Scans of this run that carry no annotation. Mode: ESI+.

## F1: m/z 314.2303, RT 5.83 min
212.2003 999
155.1426 117
213.2036 115
156.1436 35

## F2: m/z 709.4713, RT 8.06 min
709.4689 999

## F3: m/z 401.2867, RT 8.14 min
401.2874 999
296.2936 935
297.2969 263
298.3015 69
283.2615 41
239.2308 39

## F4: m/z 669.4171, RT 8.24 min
669.4170 999
355.1526 186
357.1443 92
356.1571 58
358.1486 43
142.9375 40

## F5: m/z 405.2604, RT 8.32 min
405.2599 999
283.2605 117
284.2675 83
293.1312 51

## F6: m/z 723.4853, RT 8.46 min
723.4857 999
721.3936 37

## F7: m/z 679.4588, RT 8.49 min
679.4610 999
677.3804 30

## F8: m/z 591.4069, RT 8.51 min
591.4072 999

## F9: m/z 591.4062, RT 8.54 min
591.4055 999
589.3109 45

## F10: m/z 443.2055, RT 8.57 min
443.2061 999
142.9386 193
363.2448 89
340.3215 61
283.2641 60
341.3200 46

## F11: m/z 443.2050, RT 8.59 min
443.2052 999
142.9378 165
283.2600 102
363.2514 71
441.2784 63

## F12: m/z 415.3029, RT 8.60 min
415.3021 999
283.2608 138
147.0429 30
284.2629 28

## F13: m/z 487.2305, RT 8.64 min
487.2309 999
142.9377 143
419.1753 100
367.2778 81
407.2729 67
437.1889 48
401.1647 48
383.1564 43
363.2428 31
420.1802 20

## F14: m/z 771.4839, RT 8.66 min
771.4870 999
443.1960 41

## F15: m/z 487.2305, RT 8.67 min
487.2303 999
142.9377 164
419.1747 124
437.1888 96
401.1642 73
367.2801 71
365.1479 67
383.1521 56
407.2710 44
420.1758 36

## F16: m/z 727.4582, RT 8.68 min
727.4591 999

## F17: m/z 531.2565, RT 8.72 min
531.2575 999
411.3045 108
451.3015 64
142.9377 43
412.3076 35

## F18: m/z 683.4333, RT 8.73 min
683.4327 999
371.1644 37

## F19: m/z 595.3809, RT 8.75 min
595.3812 999
509.2718 33

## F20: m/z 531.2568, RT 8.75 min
531.2569 999
411.3076 173
451.3008 56
247.2019 51

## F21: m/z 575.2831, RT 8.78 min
575.2843 999
455.3338 96
495.3260 67
405.2232 58
573.3942 50
456.3406 49

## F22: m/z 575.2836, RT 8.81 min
575.2822 999
455.3311 107
495.3260 32

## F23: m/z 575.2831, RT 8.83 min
575.2832 999
455.3319 89
495.3239 38
406.2209 20

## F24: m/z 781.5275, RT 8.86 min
781.5280 999

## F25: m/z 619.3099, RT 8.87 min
619.3094 999
499.3593 82
500.3656 29
539.3505 23
239.0865 11
617.4224 9
531.2600 9
515.3495 8

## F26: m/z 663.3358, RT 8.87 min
663.3366 999
543.3869 44
184.0722 35
544.3911 15
371.1722 8
561.3985 6
562.3944 6
309.1306 5

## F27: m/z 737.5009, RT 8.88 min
737.5015 999

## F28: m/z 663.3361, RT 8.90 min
663.3360 999
184.0726 226
543.3861 47
185.0744 15
544.3835 12
563.4011 11

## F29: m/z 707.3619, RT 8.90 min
707.3616 999
587.4123 23
380.3461 22
607.4257 20
588.4124 14
605.4152 12

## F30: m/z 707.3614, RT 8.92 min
707.3610 999
587.4115 32
380.3497 20
605.4238 18
184.0737 17
133.0860 14
607.4233 14
606.4244 13
667.3915 13

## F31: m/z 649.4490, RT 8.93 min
649.4497 999

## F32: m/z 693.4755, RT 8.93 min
693.4756 999
371.1621 64
184.0733 33
519.8307 33

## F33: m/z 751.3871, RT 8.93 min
751.3881 999
651.4591 46
631.4448 26
650.4504 24
649.4439 23

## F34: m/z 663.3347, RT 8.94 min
663.3344 999
184.0720 251

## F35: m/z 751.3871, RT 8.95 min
751.3856 999
651.4571 38
717.4512 31
631.4316 27

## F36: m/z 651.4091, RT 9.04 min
651.4086 999
649.4477 376
648.9079 44

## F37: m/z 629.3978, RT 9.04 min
629.3969 999
133.0851 41
166.0923 37
177.1088 29
144.0758 24

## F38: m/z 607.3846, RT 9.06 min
607.3836 999
605.4180 142
144.0775 37
166.0913 33
604.8769 23
177.1107 22
377.2122 19
604.3621 18

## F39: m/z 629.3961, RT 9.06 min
629.3977 999
133.0865 37

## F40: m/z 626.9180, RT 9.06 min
177.1072 999
184.0724 932

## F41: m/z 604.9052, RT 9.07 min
177.1122 999
144.0758 654
133.0861 651
333.1911 537
289.1602 377
166.0895 362

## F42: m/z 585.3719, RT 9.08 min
585.3721 999
144.0738 25
582.8618 18
133.0871 17
377.2175 15
177.1119 14
375.2027 13
583.3632 12
221.1350 11
333.1900 11

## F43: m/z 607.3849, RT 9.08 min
607.3860 999
605.4224 208
166.0867 45

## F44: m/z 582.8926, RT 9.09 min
133.0857 999
144.0758 756
177.1129 456
221.1379 366
289.1626 305
333.1909 305
188.1012 253
166.0893 243

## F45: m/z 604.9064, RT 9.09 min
133.0843 999
177.1115 744

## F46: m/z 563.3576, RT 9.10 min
563.3581 999
561.3973 63
177.1093 23
133.0848 19
333.1876 13
144.0746 11
377.2120 11
188.1040 10
166.0881 10
560.8455 10

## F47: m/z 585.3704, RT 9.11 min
585.3699 999
333.1849 52
177.1097 52
144.0743 39
166.0897 27

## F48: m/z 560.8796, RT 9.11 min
177.1111 999
133.0862 941
333.1895 750
144.0769 623
178.1175 464
377.2123 438
221.1347 388
166.0883 267

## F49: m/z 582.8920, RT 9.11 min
133.0853 999
177.1138 699
541.3316 559

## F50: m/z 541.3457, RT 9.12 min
541.3450 999
377.2116 28
133.0859 27
177.1128 23
144.0756 17
333.1879 15
525.2813 14
166.0898 14
538.8375 14
538.3348 12

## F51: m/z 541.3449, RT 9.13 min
541.3442 999
177.1123 37
133.0846 22
377.2098 19
333.1864 18
538.8354 17
144.0752 13
538.3384 13
539.3391 13
188.1025 13

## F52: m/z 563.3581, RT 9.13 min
563.3584 999
561.3975 67
133.0867 32
144.0743 27
177.1117 25
377.2110 24
166.0886 20

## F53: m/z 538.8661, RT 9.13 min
177.1108 999
133.0848 976
144.0761 916
333.1876 767
377.2142 716
419.2245 508
221.1358 415
289.1597 382
421.2350 320
166.0905 304

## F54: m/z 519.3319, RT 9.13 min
519.3313 999
517.3677 49
177.1113 31
133.0852 29
516.8255 28
377.2157 21
144.0775 19
516.3198 17
102.0686 16
425.3494 15

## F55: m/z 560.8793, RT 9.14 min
133.0850 999
177.1109 849
289.1595 675
166.0875 541
144.0775 525
519.8391 419

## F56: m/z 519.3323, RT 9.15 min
519.3318 999
517.3671 26
133.0854 24
425.3524 22
516.3251 19
333.1850 19
144.0772 18
177.1118 17
516.8227 16
377.2123 14

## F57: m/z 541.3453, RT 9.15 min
541.3445 999
144.0736 38
177.1128 31
133.0864 27
377.2094 26
333.1860 23
289.1581 21

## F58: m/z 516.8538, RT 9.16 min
133.0859 999
177.1110 898
144.0763 880
333.1884 510
166.0898 500
221.1400 305
377.2155 282
289.1609 239
481.2627 154
463.2500 153

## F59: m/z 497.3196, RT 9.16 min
497.3186 999
144.0761 27
494.3094 26
133.0862 25
177.1109 25
494.8121 24
377.2108 16
333.1887 16
166.0900 15
289.1606 14

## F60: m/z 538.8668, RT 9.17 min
133.0858 999
166.0906 792
177.1091 698
333.1945 422
289.1586 403

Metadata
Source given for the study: Homo sapiens
MS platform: maXis
Health: no asthma
Material: child mattress dust
Data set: Mattress Dust
